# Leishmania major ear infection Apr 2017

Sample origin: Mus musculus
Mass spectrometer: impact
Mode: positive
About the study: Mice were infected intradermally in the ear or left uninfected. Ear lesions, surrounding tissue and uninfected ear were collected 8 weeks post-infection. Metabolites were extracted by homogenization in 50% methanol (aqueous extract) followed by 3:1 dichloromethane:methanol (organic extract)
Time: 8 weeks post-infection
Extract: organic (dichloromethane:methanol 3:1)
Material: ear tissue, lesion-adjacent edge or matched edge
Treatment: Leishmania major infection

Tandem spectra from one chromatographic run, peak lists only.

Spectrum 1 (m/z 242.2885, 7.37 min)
productMz: [242.291,131.038,105.074,133.004,145.048,147.049,201.118,142.166,83.094,128.048,127.036,100.121]
rel: [100,14,12,12,9,9,9,8,8,7,7,5]

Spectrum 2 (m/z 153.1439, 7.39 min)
productMz: [153.143,135.085,79.066,95.067,96.087,111.097,136.097]
rel: [100,14,11,11,11,9,9]

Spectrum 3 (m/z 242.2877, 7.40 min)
productMz: [242.288,113.021,129.054,131.043,129.033,127.036,162.077,111.044,85.105]
rel: [100,14,11,11,10,8,8,7,6]

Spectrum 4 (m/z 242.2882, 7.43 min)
productMz: [242.290,131.032,109.035,111.043,165.109,183.122,145.049,130.979]
rel: [100,18,10,8,8,7,6,5]

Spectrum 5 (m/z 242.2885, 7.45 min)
productMz: [242.290,147.046,112.047,134.079,129.052,195.133,203.101,224.173,223.163,160.091,132.030]
rel: [100,18,15,14,12,11,10,8,8,5,5]

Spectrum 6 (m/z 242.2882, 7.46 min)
productMz: [242.288,129.051,172.097,146.054,152.082,147.046,137.103,214.118,153.061,113.023,124.095]
rel: [100,17,14,8,8,7,7,7,6,6,5]

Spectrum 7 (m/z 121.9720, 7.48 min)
productMz: [83.067,99.906,103.967,106.072,94.069,121.973,79.061,80.944,98.957,80.921]
rel: [100,51,47,38,32,28,27,25,25,17]

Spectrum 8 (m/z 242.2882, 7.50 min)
productMz: [242.288,129.055,131.030,225.150,117.079,85.109,106.074,130.060,129.034,145.062]
rel: [100,21,15,13,8,7,7,6,5,3]

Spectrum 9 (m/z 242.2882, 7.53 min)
productMz: [242.289,85.109,111.043,174.108,216.077,105.051,146.085,200.891,129.052,201.114]
rel: [100,31,19,16,15,14,12,10,9,8]

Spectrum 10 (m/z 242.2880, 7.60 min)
productMz: [242.289,129.054,131.032,109.108,78.043,240.153,115.038,147.083,163.107,223.165,132.067,225.076]
rel: [100,11,9,7,7,6,5,5,4,4,4,4]

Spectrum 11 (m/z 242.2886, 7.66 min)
productMz: [242.288,113.016,93.044,145.055,85.109,223.128,209.140,115.012,123.091,95.015,111.040]
rel: [100,13,12,12,9,9,8,8,7,7,6]

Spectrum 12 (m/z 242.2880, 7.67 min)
productMz: [242.288,129.055,148.053,145.047,130.053,105.076,85.108,160.088]
rel: [100,47,16,12,11,9,9,9]

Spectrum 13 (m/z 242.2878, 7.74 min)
productMz: [242.287,129.055,145.047,100.122,177.148,207.137,117.078,81.077,121.047,160.090]
rel: [100,22,17,9,9,9,9,7,7,7]

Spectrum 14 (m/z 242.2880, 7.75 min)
productMz: [242.288,129.050,113.024,85.108,147.051,131.037,146.033,160.092,111.039,148.092,110.065]
rel: [100,14,11,11,10,9,8,7,6,5,5]

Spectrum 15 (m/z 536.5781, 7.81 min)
productMz: [536.574,282.280,284.298,89.088,533.548,534.559,281.297,268.309,85.110,534.640,133.085,172.170,228.233,88.084]
rel: [100,16,15,14,13,13,6,6,6,5,5,5,5,5]

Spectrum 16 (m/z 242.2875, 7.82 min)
productMz: [242.288,110.111,134.077,129.050,131.052,225.124,85.107,225.147,111.039,118.094,130.055,137.079,131.035]
rel: [100,11,11,11,9,8,7,7,7,7,6,6,6]

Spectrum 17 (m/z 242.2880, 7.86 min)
productMz: [242.286,129.053,113.024,142.170,199.133,195.177,127.039,134.069,105.050,85.108,95.022]
rel: [100,28,18,11,11,9,9,9,8,7,7]

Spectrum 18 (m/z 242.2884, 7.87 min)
productMz: [242.290,129.056,113.020,111.010,79.031,226.229,120.034,131.034,118.052,111.044,78.048]
rel: [100,22,10,6,5,5,5,5,4,4,3]

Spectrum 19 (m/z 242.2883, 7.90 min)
productMz: [242.290,95.012,147.042,138.095,100.118,127.039,130.056,131.031,113.022,129.051,81.078,79.062,133.026,160.096]
rel: [100,11,11,9,9,9,8,8,7,7,7,6,6,6]

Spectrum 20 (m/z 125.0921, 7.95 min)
productMz: [83.067,125.092,97.082,80.053,107.063]
rel: [100,49,38,29,18]

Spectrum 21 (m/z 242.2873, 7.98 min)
productMz: [242.288,129.056,120.063,107.064,85.097,227.140,155.065,123.072,183.041,123.087]
rel: [100,13,13,10,8,7,6,6,6,5]

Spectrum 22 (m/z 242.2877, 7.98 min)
productMz: [242.288,129.052,145.050,86.113,113.020,120.064,159.057,143.079,141.105,150.086,129.027,138.059,147.058,111.042]
rel: [100,19,16,13,10,10,10,10,9,9,8,8,8,7]

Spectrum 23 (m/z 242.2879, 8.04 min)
productMz: [242.288,145.047,213.113,137.075,147.049,113.025,132.084,129.038,122.090]
rel: [100,15,7,6,5,5,5,4,3]

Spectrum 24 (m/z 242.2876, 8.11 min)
productMz: [242.288,111.041,162.040,129.052,223.139,97.109,83.093,161.108,108.061,129.038,200.099]
rel: [100,15,15,13,10,8,8,7,6,5,4]

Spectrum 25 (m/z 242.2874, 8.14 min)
productMz: [242.289,129.057,130.056,85.111,95.018,105.077,77.010,113.018,157.063,157.086,173.111,158.067,119.065,112.042]
rel: [100,12,10,10,8,8,7,6,6,6,6,5,5,4]

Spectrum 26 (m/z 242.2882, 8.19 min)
productMz: [242.289,113.022,145.052,82.057,98.066,96.026,97.028,129.052,109.040,131.032,224.175,225.145,111.042,122.054]
rel: [100,19,16,11,10,9,8,8,8,7,7,6,6,6]

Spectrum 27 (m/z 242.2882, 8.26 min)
productMz: [242.290,201.095,85.104,213.152,129.055,95.011,225.131,158.076]
rel: [100,11,8,7,6,6,5,4]

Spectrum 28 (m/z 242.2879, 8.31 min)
productMz: [242.287,129.051,223.166,92.057,148.089,121.066,145.046,113.024,84.034]
rel: [100,11,10,7,7,6,6,5,5]

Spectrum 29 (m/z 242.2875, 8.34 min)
productMz: [242.288,85.109,113.023,127.039,165.084,172.090,131.066,129.047]
rel: [100,21,16,12,8,8,8,6]

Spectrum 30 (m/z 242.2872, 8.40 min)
productMz: [242.287,129.054,131.031,113.020,134.028,183.116,85.111,115.019,168.077,197.109,133.029,173.108,157.071,198.116]
rel: [100,55,12,11,10,9,9,9,9,9,8,8,7,7]
